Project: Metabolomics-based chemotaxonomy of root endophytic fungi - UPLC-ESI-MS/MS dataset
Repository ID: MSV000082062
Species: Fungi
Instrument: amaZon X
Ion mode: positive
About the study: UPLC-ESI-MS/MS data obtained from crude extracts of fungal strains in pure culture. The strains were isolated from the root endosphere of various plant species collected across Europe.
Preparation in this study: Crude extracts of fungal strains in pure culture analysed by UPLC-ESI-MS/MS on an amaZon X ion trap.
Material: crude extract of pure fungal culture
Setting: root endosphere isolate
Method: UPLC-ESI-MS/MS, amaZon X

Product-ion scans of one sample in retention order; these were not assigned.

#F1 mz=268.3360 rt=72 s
```text
105.065 : 183
136.053 : 729
175.948 : 179
180.995 : 202
182.015 : 172
189.164 : 233
191.956 : 164
204.971 : 264
205.972 : 185
207.020 : 310
218.948 : 164
220.971 : 209
222.013 : 307
222.974 : 227
223.958 : 281
226.045 : 210
231.002 : 488
232.999 : 174
248.040 : 999
248.990 : 757
250.003 : 699
251.016 : 238
```

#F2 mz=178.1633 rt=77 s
```text
102.053 : 146
112.053 : 45
120.022 : 223
133.990 : 14
143.860 : 10
147.959 : 32
158.013 : 49
158.871 : 999
159.135 : 49
```

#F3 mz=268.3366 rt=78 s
```text
110.124 : 154
125.023 : 180
126.020 : 154
136.008 : 631
165.005 : 130
181.956 : 154
182.992 : 250
195.927 : 142
205.993 : 146
207.002 : 163
208.032 : 229
221.032 : 167
226.138 : 181
229.943 : 129
232.093 : 224
238.060 : 290
243.811 : 161
244.897 : 174
248.022 : 993
249.018 : 999
250.037 : 778
250.983 : 700
```

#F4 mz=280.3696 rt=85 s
```text
180.005 : 999
182.018 : 179
196.149 : 92
207.907 : 787
216.907 : 91
218.163 : 100
225.856 : 111
232.905 : 95
234.053 : 149
236.845 : 98
237.876 : 422
243.889 : 126
245.233 : 91
249.060 : 164
255.915 : 503
256.254 : 228
256.952 : 150
259.860 : 124
260.124 : 245
261.045 : 374
262.014 : 264
263.152 : 105
```

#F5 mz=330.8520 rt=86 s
```text
187.087 : 119
189.091 : 145
191.148 : 58
201.106 : 59
213.091 : 57
219.150 : 83
221.019 : 94
223.052 : 55
237.167 : 132
238.129 : 54
255.129 : 165
271.886 : 55
275.044 : 60
277.119 : 57
293.081 : 104
295.129 : 458
299.900 : 164
300.041 : 52
311.135 : 576
312.092 : 114
313.129 : 999
314.053 : 73
```

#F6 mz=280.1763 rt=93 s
```text
121.013 : 136
137.039 : 220
177.068 : 136
179.985 : 999
182.006 : 134
206.955 : 187
207.788 : 147
218.007 : 124
218.939 : 191
225.844 : 171
230.145 : 153
233.942 : 126
235.102 : 216
245.098 : 174
248.003 : 171
250.071 : 171
255.727 : 129
256.917 : 150
260.018 : 330
261.016 : 437
262.100 : 322
263.027 : 153
```

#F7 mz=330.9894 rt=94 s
```text
187.063 : 49
189.071 : 100
191.096 : 88
201.108 : 45
219.176 : 39
221.047 : 99
237.172 : 97
239.083 : 54
243.150 : 44
249.040 : 45
251.093 : 38
253.122 : 51
255.067 : 53
271.089 : 40
274.979 : 35
277.091 : 56
293.095 : 58
295.106 : 396
311.148 : 378
312.097 : 124
313.148 : 999
314.025 : 62
```

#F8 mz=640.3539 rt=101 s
```text
196.054 : 999
197.118 : 84
214.070 : 569
314.136 : 102
416.029 : 61
427.238 : 300
445.178 : 87
527.242 : 423
528.256 : 119
578.992 : 69
591.965 : 81
595.808 : 58
600.832 : 64
602.806 : 110
603.062 : 66
603.919 : 77
604.307 : 86
604.819 : 106
610.852 : 75
612.247 : 137
620.816 : 106
621.270 : 110
```

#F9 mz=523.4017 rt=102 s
```text
311.127 : 331
322.897 : 351
336.213 : 338
368.010 : 338
386.018 : 322
389.995 : 297
443.890 : 379
462.074 : 701
463.963 : 543
465.298 : 333
466.388 : 343
478.003 : 347
485.864 : 299
486.097 : 355
493.033 : 295
494.065 : 319
495.707 : 352
503.400 : 423
504.026 : 999
504.401 : 460
505.743 : 428
506.132 : 409
```

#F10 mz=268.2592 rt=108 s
```text
111.080 : 86
136.023 : 225
145.019 : 99
180.047 : 74
188.053 : 104
220.062 : 114
220.972 : 74
223.045 : 110
225.890 : 109
230.117 : 80
230.950 : 226
231.994 : 81
233.069 : 141
235.957 : 142
237.906 : 97
239.015 : 89
240.026 : 93
248.032 : 693
249.043 : 999
249.963 : 507
251.056 : 314
251.742 : 76
```

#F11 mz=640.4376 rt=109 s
```text
185.977 : 116
196.050 : 999
197.007 : 190
214.039 : 599
310.010 : 78
427.171 : 248
429.203 : 97
444.163 : 69
445.994 : 92
527.184 : 564
528.230 : 126
600.881 : 91
604.002 : 85
604.275 : 83
605.840 : 71
612.274 : 148
613.129 : 77
613.405 : 109
614.324 : 73
621.381 : 81
621.988 : 109
622.767 : 82
```

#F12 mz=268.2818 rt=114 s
```text
108.116 : 97
109.112 : 129
125.959 : 85
135.986 : 438
138.024 : 98
148.022 : 122
178.923 : 87
189.111 : 175
198.241 : 94
206.071 : 117
206.987 : 103
223.959 : 137
225.033 : 126
230.054 : 259
230.827 : 152
231.009 : 207
233.089 : 168
235.065 : 110
248.115 : 999
248.992 : 674
249.953 : 457
251.114 : 461
```
